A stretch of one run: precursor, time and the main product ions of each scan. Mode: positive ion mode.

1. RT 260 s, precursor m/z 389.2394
116.049; I=23
127.984; I=15
130.051; I=16
185.116; I=63
187.138; I=11
199.085; I=184
211.096; I=17
243.119; I=123
245.125; I=16
268.236; I=10
274.142; I=27
288.179; I=999
288.794; I=71
300.258; I=21
314.194; I=72
325.213; I=20
346.228; I=19
357.249; I=84

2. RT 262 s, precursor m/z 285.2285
141.114; I=14
143.078; I=140
185.045; I=999
197.083; I=30
201.156; I=26
228.066; I=112
242.168; I=20
267.133; I=23

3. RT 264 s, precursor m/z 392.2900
99.065; I=76
113.083; I=355
114.109; I=127
127.106; I=35
148.938; I=999
149.950; I=345
160.161; I=33
166.993; I=190
168.062; I=71
246.223; I=37
255.058; I=46
256.173; I=57
261.194; I=150
262.093; I=288
279.179; I=382
280.101; I=759
289.283; I=94
290.208; I=48
291.326; I=133
295.206; I=40
317.264; I=37
329.142; I=279
339.313; I=51
347.164; I=190
355.362; I=48
374.188; I=198
375.178; I=80
384.356; I=32

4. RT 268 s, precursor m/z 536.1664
147.066; I=44
149.045; I=531
167.055; I=113
221.084; I=118
223.063; I=114
225.043; I=45
239.094; I=66
281.051; I=797
283.029; I=15
299.062; I=999
326.965; I=71
341.017; I=98
344.976; I=209
355.069; I=20
359.028; I=151
415.037; I=437
503.106; I=29

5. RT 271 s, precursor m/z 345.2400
116.071; I=523
117.074; I=305
118.075; I=145
130.086; I=36
131.089; I=14
156.139; I=11
159.112; I=36
160.116; I=23
185.128; I=19
197.129; I=20
198.132; I=28
199.145; I=122
200.148; I=151
201.160; I=724
202.163; I=979
203.165; I=962
270.206; I=13
327.234; I=20
345.240; I=999

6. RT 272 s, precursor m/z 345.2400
117.091; I=24
118.155; I=10
159.101; I=15
185.097; I=23
187.141; I=14
197.158; I=10
198.105; I=17
199.128; I=127
200.135; I=113
201.102; I=738
202.105; I=829
203.106; I=999
203.795; I=30
209.067; I=25
269.192; I=13
270.231; I=33
285.164; I=10
300.148; I=26
303.095; I=17
309.166; I=15
313.132; I=40
327.187; I=101
328.161; I=32

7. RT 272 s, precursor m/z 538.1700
147.066; I=58
149.045; I=951
150.044; I=105
151.042; I=209
167.055; I=162
221.083; I=154
223.067; I=109
225.058; I=73
241.086; I=49
281.051; I=729
282.052; I=253
283.048; I=803
299.062; I=867
300.062; I=484
301.059; I=999
328.962; I=110
341.018; I=49
343.016; I=121
344.977; I=141
345.978; I=92
346.975; I=302
359.028; I=105
360.028; I=71
361.026; I=157
415.036; I=107
416.037; I=130
417.035; I=888
505.098; I=50

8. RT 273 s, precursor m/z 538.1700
280.967; I=74
282.040; I=50
283.094; I=107
475.374; I=11
478.228; I=12
493.528; I=20
505.052; I=324
505.861; I=16
520.043; I=74
521.104; I=999
521.957; I=22

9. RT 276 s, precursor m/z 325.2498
171.115; I=34
175.116; I=15
207.113; I=14
210.051; I=25
227.171; I=14
228.976; I=15
237.255; I=14
239.123; I=20
247.164; I=34
251.176; I=14
255.121; I=70
262.114; I=38
263.193; I=20
267.169; I=24
272.134; I=245
273.121; I=191
279.140; I=28
280.096; I=20
283.063; I=23
289.247; I=49
290.138; I=999
291.176; I=112
293.249; I=36
294.274; I=23
297.281; I=14
307.159; I=453
308.149; I=706
309.168; I=25

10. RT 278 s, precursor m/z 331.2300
110.071; I=11
185.085; I=999
186.194; I=11
187.082; I=84
199.104; I=180
252.962; I=58
254.973; I=31
256.197; I=116
273.078; I=19
286.208; I=16
299.128; I=12
313.257; I=27

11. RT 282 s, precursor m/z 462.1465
154.911; I=15
257.217; I=10
267.220; I=12
321.155; I=18
357.293; I=18
363.129; I=14
371.653; I=11
380.323; I=20
381.264; I=36
383.275; I=12
388.355; I=19
399.276; I=103
416.503; I=13
417.252; I=93
429.230; I=14
430.253; I=23
444.288; I=107
445.092; I=999

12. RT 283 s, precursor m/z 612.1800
221.108; I=28
223.031; I=14
267.193; I=24
269.033; I=12
281.081; I=38
281.999; I=20
283.031; I=31
355.067; I=506
356.104; I=418
357.059; I=999
371.142; I=60
372.119; I=28
373.209; I=32
417.042; I=28
426.412; I=19
427.417; I=42
525.647; I=12
531.567; I=25
535.458; I=12
549.276; I=23
552.509; I=13
567.466; I=16
579.153; I=68
580.261; I=24
594.304; I=100
595.280; I=67

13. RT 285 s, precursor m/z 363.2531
113.133; I=19
137.067; I=24
140.879; I=18
149.041; I=226
162.980; I=59
180.072; I=17
187.129; I=17
191.183; I=15
209.169; I=30
225.038; I=23
237.058; I=21
243.983; I=27
246.160; I=42
247.063; I=999
247.866; I=77
265.133; I=336
274.194; I=33
281.163; I=17
286.343; I=22
287.158; I=17
299.290; I=56
318.176; I=89
319.339; I=60
321.989; I=40
327.292; I=41
331.161; I=207
345.310; I=343
346.343; I=33

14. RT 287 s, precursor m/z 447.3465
99.066; I=150
141.054; I=720
149.001; I=45
191.156; I=13
195.017; I=14
243.048; I=16
273.232; I=28
281.213; I=17
289.153; I=999
307.111; I=260
307.747; I=14
327.224; I=16
331.118; I=13
341.251; I=14
348.192; I=16
357.201; I=21
366.307; I=19
373.286; I=14
383.098; I=16
384.234; I=63
389.317; I=12
401.976; I=126
403.332; I=14
411.897; I=20
415.272; I=33
419.228; I=15
429.370; I=119
430.980; I=536

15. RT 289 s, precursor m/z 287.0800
113.987; I=12
144.097; I=28
151.087; I=13
176.976; I=999
183.109; I=19
185.136; I=27
186.224; I=37
187.235; I=118
195.087; I=41
202.242; I=23
205.193; I=22
219.247; I=11
225.155; I=39
227.035; I=165
229.098; I=28
237.119; I=11
241.196; I=28
242.096; I=77
243.042; I=59
245.229; I=46
251.216; I=23
255.162; I=87
259.144; I=26
259.951; I=20
268.153; I=31
269.091; I=321
270.154; I=109

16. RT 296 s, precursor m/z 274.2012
126.040; I=13
145.043; I=24
147.061; I=42
166.131; I=11
173.084; I=193
173.820; I=12
187.217; I=26
197.132; I=22
199.250; I=13
200.185; I=14
201.067; I=19
203.052; I=999
211.101; I=90
214.154; I=55
215.022; I=13
221.149; I=13
229.097; I=216
229.969; I=11
231.151; I=53
234.062; I=13
238.090; I=10
239.138; I=53
239.902; I=12
242.197; I=115
243.054; I=41
256.155; I=82
257.150; I=372
257.989; I=30

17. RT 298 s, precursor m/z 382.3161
97.059; I=32
103.037; I=999
147.024; I=30
172.196; I=46
175.139; I=656
210.150; I=31
233.175; I=45
245.169; I=27
269.236; I=31
279.086; I=56
282.175; I=47
283.300; I=34
299.365; I=35
301.196; I=131
305.144; I=26
308.973; I=68
319.309; I=161
322.296; I=65
323.234; I=25
329.199; I=32
336.362; I=60
337.177; I=857
341.002; I=53
346.269; I=30
347.283; I=47
350.296; I=72
364.255; I=829
365.224; I=257

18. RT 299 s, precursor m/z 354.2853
138.154; I=12
163.065; I=18
172.828; I=12
175.009; I=999
231.189; I=15
235.118; I=13
239.292; I=17
247.046; I=24
250.138; I=12
255.192; I=23
267.051; I=85
273.051; I=17
276.208; I=20
277.057; I=15
283.031; I=17
291.155; I=27
292.108; I=11
295.302; I=14
297.002; I=22
299.271; I=16
309.250; I=243
312.907; I=17
313.882; I=15
318.301; I=52
319.235; I=39
322.248; I=36
336.296; I=349
337.202; I=433

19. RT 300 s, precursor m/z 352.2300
95.105; I=28
97.132; I=74
99.100; I=44
101.117; I=80
111.080; I=19
113.044; I=48
115.067; I=24
121.119; I=19
123.062; I=51
125.068; I=19
155.135; I=41
173.169; I=35
179.109; I=22
199.207; I=22
220.126; I=19
231.176; I=33
255.191; I=78
275.201; I=20
278.190; I=44
279.098; I=29
289.227; I=296
292.149; I=52
307.196; I=999
308.180; I=29
316.297; I=36
317.270; I=69
334.179; I=316
335.207; I=63

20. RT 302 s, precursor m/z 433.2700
99.076; I=14
127.093; I=15
129.987; I=27
141.049; I=47
199.071; I=999
199.838; I=20
211.039; I=28
275.205; I=35
289.068; I=28
307.216; I=12
312.259; I=13
318.857; I=40
320.914; I=211
322.886; I=142
352.300; I=11
370.312; I=36
388.263; I=36
391.879; I=13
401.227; I=489
402.051; I=27
415.292; I=62
416.305; I=17

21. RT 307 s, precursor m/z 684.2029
131.907; I=21
132.869; I=19
147.064; I=31
149.045; I=303
167.055; I=75
221.084; I=391
223.065; I=83
225.043; I=312
239.095; I=192
267.001; I=36
281.052; I=110
285.009; I=294
289.102; I=25
299.062; I=164
324.986; I=42
341.018; I=728
343.000; I=26
355.070; I=604
359.029; I=999
400.986; I=105
418.997; I=77
429.089; I=360
475.006; I=29
566.130; I=23

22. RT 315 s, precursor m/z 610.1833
147.066; I=14
149.045; I=159
167.055; I=29
221.084; I=285
225.043; I=23
239.095; I=113
266.999; I=36
268.977; I=10
281.051; I=150
285.010; I=292
299.062; I=181
326.967; I=14
339.038; I=12
344.976; I=55
355.070; I=999
373.080; I=10
400.984; I=103
415.037; I=87
418.995; I=58
425.326; I=63
489.053; I=12

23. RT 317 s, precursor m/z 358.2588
81.117; I=161
85.062; I=359
95.123; I=160
137.138; I=243
138.136; I=378
145.141; I=274
155.140; I=999
156.140; I=561
161.194; I=170
162.058; I=150
177.052; I=103
179.179; I=152
180.108; I=372
197.077; I=138
215.142; I=155
247.078; I=108
282.154; I=335
291.087; I=92
299.192; I=232
300.056; I=919
300.966; I=116
313.156; I=109
314.184; I=877
315.915; I=98
317.104; I=108
317.878; I=596
318.919; I=107
341.296; I=776

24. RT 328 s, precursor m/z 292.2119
113.100; I=40
129.171; I=12
131.114; I=47
139.075; I=18
151.166; I=27
187.107; I=30
213.166; I=12
215.136; I=46
217.146; I=28
220.205; I=14
222.117; I=30
229.215; I=22
233.087; I=40
245.304; I=11
247.122; I=999
247.937; I=44
249.145; I=13
250.223; I=44
256.206; I=18
257.263; I=11
260.122; I=45
261.160; I=19
262.280; I=27
263.209; I=14
274.162; I=162
275.135; I=138
275.926; I=14
278.298; I=12

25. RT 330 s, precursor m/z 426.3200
97.085; I=88
99.042; I=131
101.063; I=121
113.093; I=60
115.077; I=55
123.058; I=114
131.060; I=66
141.151; I=101
294.215; I=62
295.291; I=152
296.286; I=70
329.079; I=198
345.289; I=307
346.153; I=85
347.336; I=101
349.146; I=87
355.306; I=309
363.249; I=607
373.239; I=999
374.453; I=129
381.152; I=740
381.804; I=77
390.373; I=83
391.391; I=191
394.302; I=89
408.268; I=787
409.274; I=439
410.236; I=69

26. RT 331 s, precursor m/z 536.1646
147.065; I=53
149.045; I=597
167.055; I=117
221.084; I=116
223.063; I=94
225.043; I=43
239.094; I=58
281.051; I=831
283.030; I=12
297.081; I=14
299.062; I=999
326.965; I=75
341.018; I=123
344.976; I=243
355.069; I=29
359.028; I=158
399.006; I=11
415.036; I=469
503.108; I=25

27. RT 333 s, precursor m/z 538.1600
147.065; I=73
149.045; I=944
150.044; I=123
151.041; I=250
167.055; I=188
174.148; I=67
221.083; I=125
222.085; I=58
223.063; I=140
239.094; I=53
241.094; I=60
281.051; I=652
282.051; I=350
283.048; I=796
299.061; I=840
300.062; I=403
301.059; I=999
328.964; I=68
343.016; I=128
344.975; I=111
345.976; I=79
346.973; I=226
359.029; I=98
360.029; I=85
361.026; I=243
415.037; I=105
416.035; I=86
417.035; I=790

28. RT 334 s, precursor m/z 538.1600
281.001; I=84
282.078; I=51
282.997; I=96
475.321; I=15
493.365; I=32
504.183; I=18
505.129; I=343
506.297; I=29
520.504; I=132
521.140; I=999

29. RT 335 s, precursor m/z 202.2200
101.101; I=66
139.060; I=34
141.182; I=46
142.176; I=317
143.015; I=47
151.185; I=72
156.119; I=102
160.017; I=320
160.928; I=937
161.938; I=604
164.097; I=34
166.194; I=146
167.092; I=67
174.102; I=87
182.222; I=32
184.099; I=580
185.187; I=999
185.826; I=39
192.941; I=96

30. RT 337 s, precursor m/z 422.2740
99.057; I=57
113.070; I=149
123.122; I=38
139.079; I=41
155.105; I=196
156.014; I=37
169.172; I=53
171.084; I=37
223.113; I=47
260.229; I=34
267.151; I=36
301.221; I=103
305.351; I=36
325.205; I=55
331.250; I=46
334.186; I=34
341.245; I=73
358.681; I=44
359.296; I=259
360.177; I=36
362.111; I=53
364.107; I=36
377.235; I=999
378.295; I=70
387.327; I=34
390.265; I=55
404.198; I=395
405.185; I=282

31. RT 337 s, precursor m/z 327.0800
98.984; I=519
153.070; I=26
174.992; I=75
215.025; I=7
228.095; I=9
229.101; I=15
233.036; I=53
251.046; I=22
327.078; I=999

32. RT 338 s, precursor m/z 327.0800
174.955; I=112
221.209; I=13
227.154; I=12
250.934; I=999
251.815; I=17
253.306; I=16
269.106; I=11
281.219; I=18
282.231; I=27
283.150; I=15
285.117; I=13
291.152; I=32
295.228; I=31
297.089; I=16
299.230; I=20
307.373; I=13
309.190; I=122
310.154; I=25
327.079; I=40

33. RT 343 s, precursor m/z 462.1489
97.129; I=13
109.070; I=11
113.096; I=19
114.930; I=11
169.078; I=13
185.065; I=14
213.099; I=15
263.200; I=12
281.241; I=12
303.223; I=13
323.207; I=12
327.297; I=12
341.296; I=13
365.351; I=11
381.223; I=44
384.385; I=11
388.371; I=33
399.194; I=118
402.029; I=13
403.058; I=12
404.290; I=10
417.254; I=113
426.188; I=15
427.215; I=12
430.321; I=18
444.263; I=150
445.115; I=999
445.767; I=36

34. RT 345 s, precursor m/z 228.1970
95.079; I=23
97.124; I=13
115.072; I=11
127.086; I=11
129.008; I=18
133.130; I=11
135.088; I=11
147.062; I=15
154.034; I=11
169.925; I=13
175.072; I=348
186.055; I=23
193.079; I=863
210.126; I=208
211.092; I=999

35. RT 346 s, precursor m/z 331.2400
116.080; I=18
177.033; I=15
185.117; I=999
187.203; I=106
199.117; I=203
253.001; I=256
253.789; I=21
254.993; I=127
256.266; I=116
268.285; I=11
270.243; I=15
271.334; I=108
276.277; I=20
285.224; I=22
286.253; I=43
289.252; I=26
290.152; I=10
312.670; I=11
313.334; I=105
314.239; I=16

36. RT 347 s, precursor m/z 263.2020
81.097; I=29
93.094; I=27
95.120; I=37
109.100; I=38
121.159; I=44
123.150; I=32
135.059; I=111
147.128; I=73
149.147; I=140
153.115; I=51
161.087; I=94
163.123; I=68
167.128; I=50
175.124; I=65
179.189; I=69
181.177; I=68
189.213; I=56
193.186; I=137
195.129; I=34
201.181; I=36
203.187; I=227
207.108; I=270
217.166; I=109
221.088; I=123
221.846; I=30
227.171; I=333
245.202; I=999
246.240; I=31

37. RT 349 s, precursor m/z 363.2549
121.163; I=16
149.060; I=170
163.070; I=40
167.118; I=30
189.950; I=17
200.071; I=22
209.257; I=14
219.256; I=24
247.069; I=999
251.286; I=24
264.132; I=18
265.178; I=236
266.125; I=33
279.176; I=19
289.191; I=16
299.213; I=21
300.191; I=32
303.116; I=32
305.172; I=18
313.365; I=16
317.189; I=31
318.304; I=26
319.272; I=21
321.784; I=51
327.725; I=57
331.238; I=65
345.305; I=387
346.169; I=118

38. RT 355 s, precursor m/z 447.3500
99.031; I=133
139.091; I=12
141.104; I=519
148.965; I=37
155.119; I=11
163.121; I=13
185.033; I=13
273.178; I=38
289.064; I=999
307.230; I=329
332.070; I=11
337.184; I=13
355.175; I=16
365.177; I=16
370.731; I=35
372.399; I=15
383.419; I=24
384.253; I=118
387.268; I=18
397.924; I=20
402.233; I=87
411.055; I=43
412.399; I=18
415.264; I=24
429.331; I=110
430.283; I=58
431.127; I=554
438.681; I=42

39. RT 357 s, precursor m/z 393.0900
98.984; I=48
109.102; I=44
141.073; I=22
151.016; I=47
155.010; I=199
175.014; I=26
213.848; I=25
239.046; I=31
252.127; I=26
282.088; I=25
313.322; I=24
337.023; I=999
393.086; I=565

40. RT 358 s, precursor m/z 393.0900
109.059; I=69
112.035; I=45
113.118; I=60
115.118; I=74
124.039; I=37
149.010; I=48
149.970; I=97
150.995; I=113
155.020; I=563
166.996; I=97
195.042; I=63
239.234; I=175
263.231; I=35
270.160; I=37
279.220; I=94
280.122; I=62
281.145; I=150
301.260; I=57
313.019; I=38
330.233; I=70
333.077; I=116
335.301; I=116
337.027; I=999
348.212; I=169
349.331; I=75
363.198; I=46
375.279; I=512
376.233; I=210

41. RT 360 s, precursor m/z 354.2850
87.112; I=14
103.066; I=999
175.094; I=768
255.191; I=21
267.028; I=34
291.333; I=16
294.207; I=21
295.141; I=12
296.008; I=15
308.384; I=16
309.271; I=104
318.215; I=21
319.301; I=18
322.266; I=19
336.374; I=90
337.336; I=439

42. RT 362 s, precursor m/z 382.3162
103.045; I=999
104.040; I=21
113.044; I=29
151.081; I=16
161.083; I=21
175.040; I=450
176.119; I=19
191.115; I=16
203.069; I=21
214.137; I=16
222.161; I=20
232.208; I=55
239.134; I=14
254.897; I=14
281.977; I=23
284.285; I=22
308.308; I=38
319.277; I=115
322.269; I=39
323.174; I=120
324.224; I=16
337.114; I=358
337.860; I=29
338.963; I=23
341.882; I=18
350.160; I=37
364.312; I=316
365.261; I=68

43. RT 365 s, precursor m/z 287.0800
122.023; I=12
141.123; I=18
143.067; I=16
157.180; I=17
177.025; I=999
181.098; I=16
186.195; I=14
187.106; I=12
205.105; I=52
213.088; I=10
224.133; I=10
225.031; I=38
227.154; I=122
229.147; I=30
231.053; I=30
241.299; I=62
242.055; I=105
243.046; I=14
245.132; I=60
245.963; I=21
249.070; I=17
251.188; I=24
252.161; I=12
259.134; I=21
269.261; I=206
270.244; I=120
270.858; I=12
285.156; I=11

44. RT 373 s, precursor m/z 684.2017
147.065; I=35
149.045; I=528
167.055; I=116
207.031; I=36
221.084; I=406
223.064; I=50
225.043; I=376
239.094; I=176
266.999; I=69
268.975; I=33
279.029; I=26
281.051; I=156
285.009; I=412
288.712; I=27
299.062; I=179
324.986; I=95
341.018; I=577
342.999; I=45
355.069; I=264
359.028; I=999
400.983; I=136
418.997; I=72
429.089; I=52
456.261; I=32
523.103; I=29
541.228; I=29
636.385; I=28
646.894; I=27

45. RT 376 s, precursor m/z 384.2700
85.122; I=276
95.105; I=69
103.078; I=249
105.129; I=43
107.087; I=84
121.017; I=88
135.160; I=45
137.124; I=41
144.153; I=78
145.019; I=125
161.098; I=62
163.111; I=999
164.007; I=68
175.041; I=223
177.131; I=163
181.077; I=213
187.114; I=358
205.112; I=254
213.120; I=57
223.190; I=64
307.180; I=250
321.206; I=180
325.230; I=438
337.228; I=324
339.316; I=459
349.178; I=44
366.228; I=251
367.321; I=172

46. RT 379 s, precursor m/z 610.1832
149.045; I=160
167.055; I=30
221.084; I=248
225.043; I=24
239.095; I=125
266.998; I=52
268.978; I=14
281.051; I=144
285.009; I=273
299.062; I=202
326.964; I=16
339.041; I=13
344.976; I=57
355.070; I=999
373.078; I=14
400.984; I=123
415.037; I=97
418.996; I=60
425.326; I=63
489.053; I=17

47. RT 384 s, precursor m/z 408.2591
95.000; I=48
97.105; I=113
99.044; I=98
113.062; I=121
115.132; I=53
121.087; I=91
151.087; I=48
156.972; I=80
165.149; I=72
173.149; I=69
181.142; I=72
202.201; I=68
255.206; I=46
278.200; I=191
311.259; I=75
318.219; I=55
327.285; I=68
329.179; I=143
334.324; I=77
336.942; I=107
345.200; I=525
348.129; I=77
349.182; I=71
355.346; I=66
363.208; I=999
373.273; I=106
390.285; I=735
391.272; I=312

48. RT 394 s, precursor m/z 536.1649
147.065; I=40
149.045; I=541
167.055; I=108
221.084; I=118
223.063; I=107
225.042; I=30
239.094; I=55
281.051; I=722
297.084; I=11
299.062; I=999
326.966; I=58
341.018; I=95
344.976; I=209
355.069; I=19
359.028; I=140
415.036; I=429
503.107; I=33

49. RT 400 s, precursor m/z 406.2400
99.121; I=114
100.133; I=138
111.055; I=105
123.151; I=116
125.106; I=144
139.066; I=75
154.992; I=70
187.173; I=92
268.199; I=67
276.202; I=502
288.112; I=83
291.188; I=74
293.182; I=76
297.062; I=169
303.317; I=144
325.188; I=151
332.211; I=131
343.163; I=374
346.297; I=110
349.069; I=121
350.089; I=77
360.136; I=104
361.191; I=999
362.041; I=73
374.248; I=181
383.805; I=67
388.322; I=671
389.314; I=328

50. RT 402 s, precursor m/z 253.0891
95.131; I=48
111.123; I=44
135.147; I=25
137.090; I=22
141.092; I=77
151.168; I=67
155.094; I=40
159.055; I=19
165.162; I=32
166.032; I=20
167.169; I=17
169.034; I=25
175.179; I=66
177.000; I=14
179.184; I=63
183.214; I=18
189.197; I=14
193.085; I=221
195.081; I=229
197.217; I=51
207.049; I=71
207.969; I=23
209.097; I=65
211.054; I=300
216.172; I=16
217.226; I=229
225.170; I=58
235.162; I=999

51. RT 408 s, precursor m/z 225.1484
55.074; I=29
69.100; I=10
83.102; I=58
100.005; I=30
109.016; I=45
123.162; I=108
125.165; I=37
127.038; I=39
135.156; I=29
137.175; I=43
138.175; I=20
141.107; I=144
143.073; I=12
151.083; I=18
152.963; I=108
158.130; I=17
167.177; I=15
169.159; I=22
177.221; I=21
179.156; I=193
180.017; I=20
183.167; I=43
189.142; I=225
193.182; I=47
197.103; I=57
205.171; I=20
207.173; I=999
209.208; I=20

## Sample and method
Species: Mus musculus
Mass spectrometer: LTQ Orbitrap Velos
Preparation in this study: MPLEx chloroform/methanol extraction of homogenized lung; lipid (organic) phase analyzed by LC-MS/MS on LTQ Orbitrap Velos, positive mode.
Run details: method: lipidomics LC-MS/MS positive mode, LTQ Orbitrap Velos; time: 2 days; material: lung
Project: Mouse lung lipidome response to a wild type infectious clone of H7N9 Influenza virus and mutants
